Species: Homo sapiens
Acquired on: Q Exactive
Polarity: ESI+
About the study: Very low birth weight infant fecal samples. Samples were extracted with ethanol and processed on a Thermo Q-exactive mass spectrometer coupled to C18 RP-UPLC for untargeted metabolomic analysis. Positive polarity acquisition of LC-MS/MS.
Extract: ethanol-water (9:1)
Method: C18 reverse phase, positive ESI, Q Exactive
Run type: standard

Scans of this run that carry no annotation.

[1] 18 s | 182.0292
176.9804 15
175.0083 19
165.0911 61
160.0139 108
159.9692 106
159.0132 999
158.0169 68
156.9974 70
155.0705 20
154.9818 16
147.0800 19
144.9975 130
141.9586 86
137.0962 41
133.0283 29
131.9742 200
130.9819 169
125.0596 60
123.0804 61
123.0442 67
121.1011 16
119.0856 21
116.9661 147
113.9637 418
111.9683 20
105.0336 18
99.0441 34
97.0647 31
95.0855 28
95.0491 49
93.0699 38
90.9478 23
84.9599 15
81.0701 19
80.9452 28
72.9374 42

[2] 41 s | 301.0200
284.0912 16
270.0760 14
252.0654 13
242.0813 28
222.0623 136
221.0591 999
215.0947 11
214.0868 61
204.0327 83
187.0931 34
186.0903 276
185.0823 84
107.0604 18
99.0440 12

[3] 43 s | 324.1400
324.1434 225
307.1882 44
280.1550 286
262.1429 545
247.1741 44
246.8198 40
235.1158 76
234.1126 999
233.9601 41
216.1018 153
215.8409 48
206.1183 51
190.1224 41
183.7806 39
164.1071 526
115.0751 39
109.0649 40
99.0442 49
76.9040 42
71.0495 40
59.0496 40

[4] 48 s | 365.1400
365.1365 999
288.1219 61
229.1061 78
228.1022 315
200.1716 53
188.1075 82
83.0494 71

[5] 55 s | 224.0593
224.0594 388
207.1378 29
188.0966 27
187.0939 136
186.0901 999
185.0823 338
169.0640 24
165.0916 18
159.0800 22
155.9751 29
149.0959 16
108.0683 101
107.0611 24
99.0448 20
71.0497 17

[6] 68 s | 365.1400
365.1361 999
276.1664 65
206.1175 504
153.9371 57

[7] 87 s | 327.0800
309.3761 36
248.1225 141
247.1188 999
176.9825 41
149.0714 52
134.0475 259
101.0597 68
91.0811 32
89.0596 129
64.0606 31

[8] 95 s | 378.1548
378.1544 79
334.1648 26
316.1548 24
306.1319 10
303.1417 23
302.1378 109
289.1255 23
288.1223 130
274.1064 25
260.0924 48
256.0966 11
229.1052 159
228.1019 999
189.1138 79
188.1070 231

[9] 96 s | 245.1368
245.1361 999
189.1115 60
165.0912 54
142.0770 47
125.0958 120
107.0852 89
99.0435 56
97.1012 116
87.0441 62
67.0544 55
55.9049 38

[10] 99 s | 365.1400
365.1357 999
206.1173 388
199.0597 43
180.9455 40
157.9337 36
104.9590 36
89.0264 35

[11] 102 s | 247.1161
247.1184 999
233.0979 43
232.0961 312
186.1118 47
124.0867 384
101.0598 58
89.0233 44
84.9595 41
75.0151 31
59.0696 35
53.0554 31

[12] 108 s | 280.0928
280.0932 171
214.1166 13
213.1132 70
206.0387 59
205.0467 101
204.0437 999
186.0329 33
174.0219 21
158.0068 26
157.0150 37
156.0113 414
125.0906 45
124.0869 515
122.0712 40
110.0599 14
109.0477 22
108.0443 270
95.0603 16
94.0650 13
93.0524 14
92.0494 170
68.0498 19
65.0389 15

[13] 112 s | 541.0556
272.0339 74
271.0314 663
157.0149 60
156.0114 999
116.0276 37
110.0599 13
108.0443 163
92.0494 65
68.0498 15

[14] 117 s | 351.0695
351.0692 999
306.0437 101
232.9264 72
226.1066 102
205.0846 462
173.0944 232
163.8277 56
149.0600 72
139.8623 45
120.9524 44
90.9765 284
89.0598 45

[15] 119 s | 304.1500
304.1534 999
276.1227 250
186.8900 60
129.0187 88
90.9765 235
89.0235 86
64.9782 52

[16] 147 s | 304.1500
304.1536 999
286.1434 112
276.1200 61
258.1120 308
231.0843 67
230.0811 905
213.1140 107
186.1121 296
101.0596 129
90.9766 232
73.1072 48
53.0450 39

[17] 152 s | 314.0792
314.0798 122
247.1093 21
246.1067 20
245.1032 81
238.0286 16
230.0804 15
220.0180 51
173.0586 14
159.0106 29
158.0817 49
158.0068 294
157.0812 66
157.0151 38
156.0769 432
156.0115 42
155.0690 29
154.0611 16
149.0598 999
127.0504 12
110.0602 16
109.0477 39
108.0444 183
105.0335 146
93.0529 13
92.0495 77
68.0499 19
65.0391 11

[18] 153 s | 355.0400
355.0453 999
186.7991 52
182.8570 53
163.9639 52
92.9302 45
57.0138 45
57.0106 43

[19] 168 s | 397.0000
397.0036 106
322.3688 74
268.9987 71
267.9936 689
238.9226 58
221.0308 75
220.0278 999
204.0321 981
180.0331 123
177.1740 63
80.9479 78
67.0711 61
55.9398 48

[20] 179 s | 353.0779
334.1058 406
306.9414 198
261.8503 209
230.2125 334
230.1397 858
221.7418 221
177.8205 185
90.9769 486
80.9480 999

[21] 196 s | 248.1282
248.1281 999
190.0857 31
125.0905 41
124.0869 987
117.0808 28
87.0443 43
73.0658 22
61.0569 20
59.0496 36
57.0703 24
57.0340 27

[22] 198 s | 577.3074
363.8593 41
279.1932 140
278.1900 999
278.1616 61
233.1322 139
122.1602 35
105.0701 45
91.0544 66
90.9765 52
81.9123 35
50.0222 27

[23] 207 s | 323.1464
323.1462 999
215.9933 38
128.9539 76
115.0750 64
80.9478 49
75.0448 31
69.0826 33
59.0496 39

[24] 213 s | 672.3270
315.1413 75
314.1378 398
287.1101 61
286.1068 419
269.0997 144
268.0964 999

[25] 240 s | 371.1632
371.1627 999
201.1317 65
158.9654 76
124.0871 594
90.9767 377

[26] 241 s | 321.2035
321.2037 999
275.2005 77
262.1388 58
157.1905 64
128.9539 59
95.0859 61
82.9445 53
80.9484 64
51.0208 49

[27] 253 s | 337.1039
337.1035 999
80.9479 14

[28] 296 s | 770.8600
445.0480 43
362.9261 73
350.2073 43
268.3099 37
226.9517 999
158.9640 620
113.9419 42
90.9766 603
63.8941 32

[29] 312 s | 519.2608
519.2612 999
419.2359 84
363.1728 139
307.1094 101
251.0463 52
184.8886 14
90.9770 25

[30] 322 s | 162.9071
162.9064 15
147.0925 15
135.0031 40
131.9743 60
123.0118 41
122.0710 17
118.0654 11
116.0707 62
113.9638 137
106.0369 75
105.0336 999
102.0914 16
95.0499 11
90.9767 104
87.0441 17
73.0286 14
72.9373 21
62.9821 22
